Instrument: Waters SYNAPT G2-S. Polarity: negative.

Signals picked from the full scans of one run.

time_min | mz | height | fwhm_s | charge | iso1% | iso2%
12.71 | 521.328 | 4.1e2 | 14 | - | - | -
12.71 | 695.473 | 3.7e2 | 39 | - | - | -
12.71 | 701.492 | 3.5e2 | 16 | - | - | -
12.71 | 784.619 | 3.2e2 | 40 | - | - | -
12.71 | 841.443 | 2.8e2 | 12 | - | - | -
12.71 | 381.231 | 2.8e2 | 27 | - | - | -
12.71 | 736.495 | 2.6e2 | 6 | - | - | -
12.71 | 763.545 | 2.3e2 | 9 | - | - | -
12.71 | 748.388 | 2.3e2 | 10 | - | - | -
12.71 | 810.572 | 2.2e2 | 5 | - | - | -
12.73 | 778.574 | 1.2e3 | 21 | - | - | -
12.73 | 722.504 | 9.9e2 | 32 | - | - | -
12.73 | 716.492 | 8.4e2 | 10 | - | - | -
12.73 | 793.540 | 7.1e2 | 8 | - | - | -
12.73 | 718.584 | 6.7e2 | 5 | - | - | -
12.73 | 744.619 | 6.4e2 | 14 | - | - | -
12.73 | 735.511 | 5.8e2 | 23 | - | - | -
12.73 | 780.589 | 5.3e2 | 13 | 1 | 64 | -
12.73 | 792.532 | 4.9e2 | 6 | - | - | -
12.73 | 491.483 | 4.6e2 | 18 | - | - | -
12.73 | 663.441 | 3.1e2 | 32 | - | - | -
12.73 | 783.518 | 3.1e2 | 11 | - | - | -
12.73 | 890.450 | 2.6e2 | 12 | - | - | -
12.73 | 600.199 | 2.6e2 | 13 | - | - | -
12.73 | 863.551 | 2.5e2 | 9 | - | - | -
12.73 | 889.565 | 2.4e2 | 30 | - | - | -
12.73 | 718.542 | 2.3e2 | 16 | - | - | -
12.74 | 823.549 | 4.8e2 | 12 | 1 | 79 | -
12.74 | 816.662 | 4.4e2 | 10 | - | - | -
12.74 | 702.510 | 3.4e2 | 24 | - | - | -
12.74 | 862.602 | 2.9e2 | 22 | - | - | -
12.74 | 453.394 | 2.9e2 | 7 | - | - | -
12.74 | 661.482 | 2.8e2 | 33 | - | - | -
12.74 | 793.511 | 2.7e2 | 6 | - | - | -
12.74 | 497.325 | 2.6e2 | 16 | - | - | -
12.74 | 760.609 | 2.2e2 | 9 | - | - | -
12.76 | 723.488 | 9.2e2 | 18 | - | - | -
12.76 | 622.418 | 8.6e2 | 4 | - | - | -
12.76 | 717.580 | 4.6e2 | 13 | - | - | -
12.76 | 824.534 | 4.0e2 | 35 | - | - | -
12.76 | 803.523 | 2.8e2 | 20 | - | - | -
12.76 | 702.532 | 2.6e2 | 19 | - | - | -
12.78 | 788.538 | 4.8e2 | 12 | - | - | -
12.78 | 705.478 | 3.6e2 | 6 | - | - | -
12.78 | 809.530 | 3.1e2 | 21 | - | - | -
12.79 | 771.521 | 1.6e3 | 16 | 1 | 45 | -
12.79 | 751.521 | 7.0e2 | 9 | - | - | -
12.79 | 700.597 | 6.0e2 | 20 | - | - | -
12.79 | 809.546 | 4.5e2 | 15 | - | - | -
12.79 | 840.499 | 3.3e2 | 24 | 1 | 53 | -
12.79 | 754.577 | 3.0e2 | 15 | - | - | -
12.79 | 808.509 | 2.6e2 | 6 | - | - | -
12.79 | 784.539 | 2.4e2 | 12 | - | - | -
12.79 | 692.564 | 2.2e2 | 15 | - | - | -
12.79 | 469.256 | 2.1e2 | 6 | - | - | -
12.81 | 750.518 | 7.3e2 | 29 | - | - | -
12.81 | 717.493 | 5.4e2 | 14 | - | - | -
12.81 | 862.538 | 4.9e2 | 27 | - | - | -
12.81 | 263.131 | 3.5e2 | 9 | - | - | -
12.81 | 832.615 | 2.6e2 | 8 | - | - | -
12.81 | 524.280 | 2.2e2 | 10 | - | - | -
12.81 | 494.338 | 2.1e2 | 9 | - | - | -
12.84 | 791.533 | 7.4e2 | 28 | - | - | -
12.84 | 720.489 | 5.9e2 | 39 | - | - | -
12.84 | 578.222 | 5.3e2 | 16 | 1 | 48 | -
12.84 | 769.546 | 4.5e2 | 15 | - | - | -
12.84 | 815.437 | 4.1e2 | 18 | - | - | -
12.84 | 767.475 | 4.1e2 | 17 | 1 | 47 | -
12.84 | 788.528 | 4.0e2 | 31 | - | - | -
12.84 | 804.572 | 3.9e2 | 13 | - | - | -
12.84 | 736.518 | 3.6e2 | 26 | - | - | -
12.84 | 743.484 | 3.4e2 | 42 | 1 | 46 | -
12.84 | 947.516 | 3.3e2 | 25 | 1 | 77 | -
12.84 | 425.398 | 3.1e2 | 11 | - | - | -
12.84 | 796.570 | 3.1e2 | 10 | - | - | -
12.84 | 701.522 | 3.0e2 | 11 | - | - | -
12.84 | 143.924 | 2.9e2 | 21 | - | - | -
12.84 | 764.470 | 2.7e2 | 12 | - | - | -
12.84 | 985.474 | 2.6e2 | 8 | - | - | -
12.84 | 838.428 | 2.3e2 | 24 | - | - | -
12.84 | 702.541 | 2.2e2 | 7 | - | - | -
12.86 | 779.534 | 3.6e2 | 7 | - | - | -
12.86 | 489.395 | 3.6e2 | 9 | - | - | -
12.86 | 731.533 | 3.4e2 | 8 | - | - | -
12.86 | 809.560 | 3.3e2 | 4 | - | - | -
12.86 | 745.615 | 2.9e2 | 10 | - | - | -
12.86 | 719.541 | 2.3e2 | 7 | - | - | -
12.86 | 697.483 | 2.2e2 | 14 | - | - | -
12.87 | 859.533 | 6.3e2 | 17 | - | - | -
12.87 | 808.520 | 4.7e2 | 6 | - | - | -
12.87 | 837.531 | 4.6e2 | 17 | - | - | -
12.87 | 664.464 | 3.5e2 | 7 | - | - | -
12.87 | 828.652 | 2.8e2 | 17 | - | - | -
12.89 | 589.470 | 1.2e3 | 28 | - | - | -
12.89 | 677.494 | 5.6e2 | 8 | - | - | -
12.89 | 716.503 | 5.6e2 | 13 | - | - | -
12.89 | 730.512 | 5.0e2 | 14 | - | - | -
12.89 | 765.509 | 4.8e2 | 26 | - | - | -
12.89 | 623.501 | 4.2e2 | 9 | - | - | -
12.89 | 828.495 | 2.7e2 | 10 | - | - | -
12.89 | 196.985 | 2.7e2 | 23 | - | - | -
12.89 | 423.226 | 2.6e2 | 13 | - | - | -
12.89 | 746.532 | 2.2e2 | 10 | - | - | -
12.89 | 311.169 | 2.2e2 | 7 | - | - | -
12.91 | 481.299 | 6.8e2 | 10 | - | - | -
12.91 | 717.504 | 6.5e2 | 11 | - | - | -
12.91 | 559.473 | 4.0e2 | 27 | - | - | -
12.91 | 778.558 | 3.6e2 | 11 | - | - | -
12.91 | 482.301 | 3.6e2 | 9 | - | - | -
12.91 | 800.551 | 2.9e2 | 30 | - | - | -
12.91 | 723.426 | 2.7e2 | 6 | - | - | -
12.91 | 840.445 | 2.5e2 | 19 | - | - | -
12.91 | 756.528 | 2.5e2 | 16 | - | - | -
12.93 | 381.373 | 1.2e3 | 11 | 1 | 24 | -
12.93 | 888.571 | 4.0e2 | 9 | - | - | -
12.93 | 282.030 | 2.8e2 | 13 | - | - | -
12.93 | 321.211 | 2.5e2 | 7 | - | - | -
12.93 | 821.419 | 2.4e2 | 7 | - | - | -
12.93 | 816.535 | 2.4e2 | 7 | - | - | -
12.94 | 396.392 | 8.9e2 | 14 | - | - | -
12.94 | 795.525 | 3.6e2 | 8 | 1 | 82 | -
12.94 | 723.516 | 3.2e2 | 9 | - | - | -
12.94 | 702.497 | 2.5e2 | 14 | - | - | -
12.96 | 664.480 | 5.8e2 | 48 | - | - | -
12.96 | 574.453 | 5.8e2 | 8 | - | - | -
12.96 | 794.505 | 4.5e2 | 13 | - | - | -
12.96 | 135.895 | 4.0e2 | 68 | - | - | -
12.96 | 743.535 | 3.9e2 | 7 | - | - | -
12.96 | 759.561 | 3.9e2 | 19 | - | - | -
12.96 | 200.859 | 2.1e2 | 15 | - | - | -
12.98 | 552.499 | 1.2e3 | 8 | 1 | 31 | -
12.98 | 767.448 | 6.3e2 | 11 | - | - | -
12.98 | 235.101 | 3.9e2 | 52 | - | - | -
12.98 | 801.554 | 3.4e2 | 14 | - | - | -
12.98 | 914.604 | 2.9e2 | 13 | - | - | -
12.98 | 694.467 | 2.6e2 | 7 | - | - | -
12.98 | 832.590 | 2.4e2 | 7 | - | - | -
12.98 | 409.333 | 2.3e2 | 10 | - | - | -
12.99 | 653.393 | 1.4e3 | 9 | - | - | -
12.99 | 652.423 | 7.2e2 | 7 | 1 | 55 | -
12.99 | 787.537 | 6.2e2 | 7 | - | - | -
12.99 | 590.466 | 4.3e2 | 14 | - | - | -
12.99 | 598.505 | 4.2e2 | 10 | - | - | -
12.99 | 673.474 | 4.0e2 | 20 | - | - | -
12.99 | 701.498 | 3.5e2 | 10 | - | - | -
12.99 | 764.469 | 2.8e2 | 23 | - | - | -
12.99 | 807.410 | 2.4e2 | 18 | - | - | -
12.99 | 793.548 | 2.2e2 | 6 | - | - | -
13.02 | 483.275 | 1.1e3 | 13 | - | - | -
13.02 | 723.493 | 7.7e2 | 7 | - | - | -
13.02 | 478.469 | 4.9e2 | 21 | - | - | -
13.02 | 310.238 | 4.8e2 | 12 | - | - | -
13.02 | 700.480 | 2.8e2 | 8 | - | - | -
13.02 | 823.557 | 2.7e2 | 14 | - | - | -
13.04 | 667.526 | 1.3e3 | 15 | 1 | 43 | -
13.04 | 839.495 | 5.0e2 | 19 | - | - | -
13.04 | 887.540 | 4.5e2 | 10 | - | - | -
13.04 | 785.572 | 4.3e2 | 19 | - | - | -
13.04 | 799.574 | 3.4e2 | 21 | - | - | -
13.04 | 650.390 | 2.2e2 | 8 | - | - | -
13.04 | 804.543 | 2.2e2 | 20 | - | - | -
13.06 | 673.483 | 3.9e2 | 8 | - | - | -
13.06 | 762.511 | 3.8e2 | 16 | - | - | -
13.06 | 590.475 | 3.4e2 | 7 | - | - | -
13.06 | 777.399 | 3.4e2 | 16 | - | - | -
13.06 | 814.480 | 3.3e2 | 12 | - | - | -
13.06 | 768.451 | 3.2e2 | 8 | - | - | -
13.06 | 797.535 | 3.2e2 | 17 | - | - | -
13.06 | 815.544 | 2.9e2 | 26 | - | - | -
13.07 | 812.527 | 4.3e2 | 9 | - | - | -
13.07 | 714.540 | 4.0e2 | 11 | - | - | -
13.07 | 501.277 | 3.9e2 | 11 | - | - | -
13.07 | 813.479 | 3.4e2 | 20 | - | - | -
13.07 | 785.541 | 3.1e2 | 13 | - | - | -
13.07 | 690.477 | 2.2e2 | 7 | - | - | -
13.07 | 765.543 | 2.1e2 | 11 | - | - | -
13.07 | 756.516 | 2.1e2 | 16 | - | - | -
13.09 | 477.466 | 1.1e3 | 24 | - | - | -
13.09 | 761.532 | 9.1e2 | 33 | 1 | 45 | 66
13.09 | 777.542 | 4.4e2 | 14 | - | - | -
13.09 | 484.278 | 3.8e2 | 11 | - | - | -
13.09 | 837.552 | 3.7e2 | 9 | - | - | -
13.09 | 751.528 | 2.9e2 | 17 | - | - | -
13.09 | 509.458 | 2.6e2 | 6 | - | - | -
13.09 | 799.421 | 2.3e2 | 13 | - | - | -
13.09 | 807.517 | 2.2e2 | 12 | - | - | -
13.11 | 760.519 | 5.0e2 | 6 | - | - | -
13.11 | 741.508 | 4.9e2 | 3 | - | - | -
13.11 | 692.535 | 4.8e2 | 13 | - | - | -
13.11 | 324.253 | 4.3e2 | 8 | - | - | -
13.11 | 901.585 | 4.0e2 | 21 | - | - | -
13.11 | 702.510 | 2.8e2 | 7 | - | - | -
13.11 | 724.491 | 2.8e2 | 7 | - | - | -
13.11 | 841.457 | 2.1e2 | 10 | - | - | -
13.13 | 780.514 | 9.0e2 | 25 | - | - | -
13.13 | 700.606 | 7.9e2 | 13 | 1 | 50 | -
13.13 | 680.418 | 7.8e2 | 12 | 1 | 52 | -
13.13 | 779.575 | 4.7e2 | 18 | - | - | -
13.13 | 777.423 | 4.5e2 | 14 | - | - | -
13.13 | 630.479 | 3.7e2 | 14 | - | - | -
13.13 | 783.522 | 3.7e2 | 13 | - | - | -
13.13 | 754.573 | 3.6e2 | 6 | - | - | -
13.13 | 511.284 | 3.2e2 | 5 | - | - | -
13.13 | 582.474 | 3.2e2 | 5 | - | - | -
13.13 | 798.542 | 3.1e2 | 16 | - | - | -
13.13 | 816.442 | 3.0e2 | 29 | - | - | -
13.13 | 730.505 | 2.7e2 | 12 | - | - | -
13.13 | 909.549 | 2.5e2 | 13 | - | - | -
13.14 | 577.391 | 1.2e3 | 15 | 1 | 54 | -
13.14 | 758.606 | 1.0e3 | 20 | - | - | -
13.14 | 755.528 | 9.6e2 | 25 | - | - | -
13.14 | 931.519 | 8.5e2 | 6 | 1 | 61 | 43
13.14 | 772.533 | 7.4e2 | 13 | - | - | -
13.14 | 719.607 | 6.0e2 | 13 | - | - | -
13.14 | 708.481 | 5.6e2 | 6 | - | - | -
13.14 | 846.665 | 5.0e2 | 16 | 1 | 55 | -
13.14 | 800.659 | 4.8e2 | 19 | - | - | -
13.14 | 714.547 | 3.9e2 | 39 | - | - | -
13.14 | 808.537 | 3.7e2 | 17 | - | - | -
13.14 | 782.600 | 2.6e2 | 7 | - | - | -
13.14 | 686.473 | 2.5e2 | 10 | - | - | -
13.14 | 487.287 | 2.2e2 | 8 | - | - | -
13.14 | 918.541 | 2.1e2 | 18 | - | - | -
13.16 | 773.535 | 1.4e3 | 7 | - | - | -
13.16 | 742.539 | 6.8e2 | 9 | - | - | -
13.16 | 580.493 | 5.8e2 | 13 | - | - | -
13.16 | 732.515 | 5.7e2 | 14 | - | - | -
13.16 | 838.546 | 5.7e2 | 19 | - | - | -
13.16 | 744.618 | 5.6e2 | 7 | - | - | -
13.16 | 528.311 | 4.0e2 | 9 | - | - | -
13.16 | 862.561 | 3.8e2 | 11 | - | - | -
13.16 | 480.299 | 3.3e2 | 18 | - | - | -
13.16 | 666.602 | 3.1e2 | 12 | - | - | -
13.16 | 478.472 | 2.8e2 | 10 | - | - | -
13.16 | 832.510 | 2.2e2 | 13 | - | - | -
13.18 | 487.378 | 1.0e3 | 9 | - | - | -
13.18 | 493.298 | 7.6e2 | 9 | 1 | 36 | -
13.18 | 512.308 | 6.7e2 | 5 | 1 | 40 | -
13.18 | 761.502 | 3.9e2 | 9 | - | - | -
13.18 | 445.367 | 3.8e2 | 8 | - | - | -
13.18 | 723.509 | 3.7e2 | 10 | - | - | -
13.18 | 783.551 | 3.5e2 | 9 | - | - | -
13.18 | 499.287 | 3.0e2 | 10 | - | - | -
13.18 | 649.463 | 2.8e2 | 15 | - | - | -
13.18 | 84.939 | 2.8e2 | 38 | - | - | -
13.18 | 808.619 | 2.8e2 | 10 | - | - | -
13.18 | 679.485 | 2.2e2 | 8 | - | - | -
13.21 | 431.387 | 6.6e2 | 8 | - | - | -
13.21 | 756.530 | 5.9e2 | 16 | - | - | -
13.21 | 255.234 | 4.7e2 | 11 | - | - | -
13.21 | 692.545 | 4.5e2 | 21 | - | - | -
13.21 | 699.500 | 4.2e2 | 9 | - | - | -
13.21 | 715.574 | 4.1e2 | 14 | - | - | -
13.21 | 585.487 | 3.7e2 | 16 | - | - | -
13.21 | 917.541 | 3.6e2 | 24 | - | - | -
13.21 | 683.641 | 3.2e2 | 17 | - | - | -
13.21 | 878.497 | 3.2e2 | 25 | - | - | -
13.21 | 862.605 | 2.9e2 | 12 | - | - | -
13.21 | 787.554 | 2.9e2 | 12 | - | - | -
13.21 | 857.519 | 2.6e2 | 8 | - | - | -
13.21 | 742.510 | 2.5e2 | 10 | - | - | -
13.22 | 900.582 | 7.0e2 | 17 | - | - | -
13.22 | 817.556 | 4.2e2 | 21 | - | - | -
13.22 | 732.529 | 3.7e2 | 8 | - | - | -
13.22 | 477.280 | 3.0e2 | 9 | - | - | -
13.22 | 863.655 | 3.0e2 | 9 | - | - | -
13.22 | 702.580 | 2.9e2 | 12 | - | - | -
13.22 | 727.621 | 2.9e2 | 12 | - | - | -
13.22 | 731.572 | 2.8e2 | 19 | - | - | -
13.22 | 1066.995 | 2.2e2 | 8 | - | - | -
13.24 | 754.527 | 1.4e3 | 20 | - | - | -
13.24 | 678.526 | 7.4e2 | 46 | - | - | -
13.24 | 160.935 | 5.7e2 | 31 | - | - | -
13.24 | 801.577 | 3.7e2 | 7 | - | - | -
13.24 | 732.586 | 3.3e2 | 11 | - | - | -
13.24 | 830.493 | 2.8e2 | 6 | - | - | -
13.24 | 365.378 | 2.6e2 | 11 | - | - | -
13.24 | 521.381 | 2.2e2 | 6 | - | - | -
13.26 | 393.373 | 1.3e3 | 15 | 1 | 30 | -
13.26 | 692.539 | 5.0e2 | 9 | - | - | -
13.26 | 809.568 | 3.9e2 | 9 | - | - | -
13.26 | 577.424 | 3.2e2 | 10 | - | - | -
13.26 | 785.530 | 3.0e2 | 13 | - | - | -
13.26 | 769.508 | 3.0e2 | 11 | - | - | -
13.26 | 1110.007 | 3.0e2 | 8 | - | - | -
13.26 | 717.502 | 2.9e2 | 10 | - | - | -
13.26 | 480.306 | 2.7e2 | 9 | - | - | -
13.26 | 696.525 | 2.3e2 | 9 | - | - | -
13.26 | 819.510 | 2.3e2 | 9 | - | - | -
13.28 | 766.531 | 6.6e2 | 19 | - | - | -
13.28 | 729.505 | 6.4e2 | 36 | - | - | -
13.28 | 680.623 | 6.0e2 | 6 | - | - | -
13.28 | 551.325 | 4.6e2 | 11 | - | - | -
13.28 | 795.517 | 4.3e2 | 12 | 1 | 62 | -
13.28 | 799.584 | 3.9e2 | 17 | - | - | -
13.28 | 777.450 | 3.0e2 | 13 | - | - | -
13.28 | 770.572 | 2.9e2 | 13 | - | - | -
13.28 | 732.488 | 2.6e2 | 7 | - | - | -
13.28 | 795.561 | 2.6e2 | 8 | - | - | -
13.29 | 746.549 | 4.5e2 | 7 | - | - | -
13.29 | 413.392 | 3.8e2 | 6 | - | - | -
13.29 | 691.455 | 3.2e2 | 12 | - | - | -
13.29 | 839.552 | 3.0e2 | 13 | - | - | -
13.29 | 799.465 | 2.4e2 | 6 | - | - | -
13.29 | 901.544 | 2.3e2 | 9 | - | - | -
13.31 | 493.463 | 6.1e2 | 6 | - | - | -
13.31 | 494.464 | 4.8e2 | 6 | - | - | -
13.31 | 834.631 | 2.5e2 | 7 | - | - | -
13.31 | 506.323 | 2.1e2 | 7 | - | - | -
13.33 | 149.994 | 1.0e3 | 3 | - | - | -
13.33 | 248.973 | 6.8e2 | 4 | - | - | -
13.33 | 705.471 | 4.7e2 | 8 | - | - | -
13.33 | 816.544 | 2.7e2 | 8 | - | - | -
13.34 | 716.522 | 9.3e2 | 12 | - | - | -
13.34 | 568.530 | 6.8e2 | 5 | - | - | -
13.34 | 614.537 | 6.5e2 | 8 | - | - | -
13.34 | 743.488 | 5.0e2 | 8 | - | - | -
13.34 | 799.596 | 3.2e2 | 7 | - | - | -
13.36 | 668.454 | 1.3e3 | 6 | - | - | -
13.36 | 782.557 | 1.1e3 | 12 | 1 | 59 | -
13.36 | 777.528 | 4.0e2 | 10 | - | - | -
13.39 | 437.221 | 1.6e3 | 4 | - | - | -
13.39 | 673.479 | 1.1e3 | 7 | - | - | -
13.39 | 746.505 | 1.1e3 | 15 | - | - | -
13.39 | 734.503 | 1.1e3 | 19 | 1 | 53 | -
13.39 | 749.530 | 8.7e2 | 6 | - | - | -
13.39 | 741.526 | 8.0e2 | 20 | - | - | -
13.39 | 731.525 | 7.8e2 | 12 | - | - | -
13.39 | 741.508 | 7.7e2 | 9 | - | - | -
13.39 | 708.488 | 7.6e2 | 12 | - | - | -
13.39 | 824.541 | 7.4e2 | 15 | - | - | -
13.39 | 618.476 | 7.4e2 | 7 | - | - | -
13.39 | 715.492 | 6.7e2 | 6 | - | - | -
13.41 | 860.439 | 1.6e3 | 5 | - | - | -
13.41 | 859.438 | 1.5e3 | 5 | - | - | -
13.41 | 790.431 | 1.4e3 | 6 | - | - | -
13.41 | 776.416 | 1.4e3 | 5 | - | - | -
13.41 | 845.478 | 1.4e3 | 27 | 1 | 40 | -
13.41 | 760.514 | 1.3e3 | 13 | - | - | -
13.41 | 100.926 | 1.2e3 | 8 | - | - | -
13.41 | 761.529 | 1.1e3 | 10 | 1 | 64 | -
13.41 | 759.515 | 1.1e3 | 10 | - | - | -
13.41 | 725.508 | 1.0e3 | 6 | - | - | -
13.41 | 748.384 | 1.0e3 | 5 | 1 | 64 | -
13.41 | 764.548 | 9.9e2 | 7 | 1 | 59 | -
13.41 | 788.539 | 9.5e2 | 8 | - | - | -
13.41 | 765.508 | 9.5e2 | 8 | - | - | -
13.41 | 777.444 | 9.3e2 | 6 | - | - | -
13.41 | 303.199 | 8.8e2 | 7 | - | - | -
13.41 | 602.481 | 8.5e2 | 7 | - | - | -
13.41 | 815.496 | 8.5e2 | 8 | - | - | -
13.41 | 817.500 | 8.5e2 | 9 | 1 | 65 | -
13.41 | 816.502 | 8.4e2 | 8 | - | - | -
13.41 | 774.533 | 8.2e2 | 10 | - | - | -
13.41 | 749.513 | 8.1e2 | 13 | - | - | -
13.41 | 924.645 | 7.7e2 | 9 | - | - | -
13.41 | 762.504 | 7.6e2 | 11 | - | - | -
13.41 | 799.419 | 7.4e2 | 7 | - | - | -
13.41 | 764.517 | 7.2e2 | 31 | - | - | -
13.41 | 776.552 | 6.2e2 | 13 | - | - | -
13.42 | 576.205 | 1.4e3 | 3 | - | - | -
13.42 | 769.500 | 6.8e2 | 11 | - | - | -
13.42 | 775.510 | 5.4e2 | 21 | - | - | -
13.42 | 931.512 | 5.3e2 | 11 | - | - | -
13.42 | 736.518 | 4.6e2 | 7 | - | - | -
13.44 | 439.246 | 1.4e3 | 4 | - | - | -
13.44 | 943.502 | 1.1e3 | 5 | - | - | -
13.44 | 539.300 | 1.1e3 | 8 | - | - | -
13.44 | 1001.462 | 1.0e3 | 5 | - | - | -
13.44 | 525.280 | 1.0e3 | 8 | - | - | -
13.44 | 509.287 | 8.8e2 | 12 | - | - | -
13.44 | 631.310 | 7.8e2 | 3 | - | - | -
13.44 | 809.511 | 7.3e2 | 11 | - | - | -
13.44 | 1195.728 | 7.2e2 | 7 | - | - | -
13.44 | 807.505 | 6.0e2 | 6 | - | - | -
13.44 | 839.525 | 5.2e2 | 4 | - | - | -
13.44 | 279.233 | 5.1e2 | 14 | - | - | -
13.46 | 776.383 | 1.6e3 | 7 | - | - | -
13.46 | 604.507 | 1.6e3 | 10 | - | - | -
13.46 | 871.531 | 1.5e3 | 6 | - | - | -
13.46 | 809.519 | 1.4e3 | 7 | - | - | -
13.46 | 899.562 | 1.4e3 | 6 | - | - | -
13.46 | 847.532 | 1.4e3 | 4 | 1 | 41 | -
13.46 | 566.345 | 1.3e3 | 5 | - | - | -
13.46 | 929.534 | 1.2e3 | 6 | - | - | -
13.46 | 502.292 | 1.1e3 | 8 | - | - | -
13.46 | 506.324 | 1.1e3 | 5 | - | - | -
13.46 | 808.522 | 1.1e3 | 10 | - | - | -
13.46 | 873.545 | 1.0e3 | 7 | - | - | -
13.46 | 758.606 | 8.7e2 | 15 | - | - | -
13.46 | 255.232 | 7.8e2 | 17 | - | - | -
13.46 | 568.265 | 7.5e2 | 8 | - | - | -
13.46 | 895.565 | 7.4e2 | 6 | - | - | -
13.46 | 794.513 | 7.1e2 | 16 | - | - | -
13.46 | 933.523 | 6.8e2 | 4 | - | - | -
13.46 | 831.501 | 6.5e2 | 11 | - | - | -
13.46 | 772.583 | 6.1e2 | 10 | - | - | -
13.46 | 564.329 | 6.0e2 | 6 | - | - | -
13.46 | 504.309 | 4.9e2 | 5 | - | - | -
13.46 | 717.515 | 4.8e2 | 24 | - | - | -
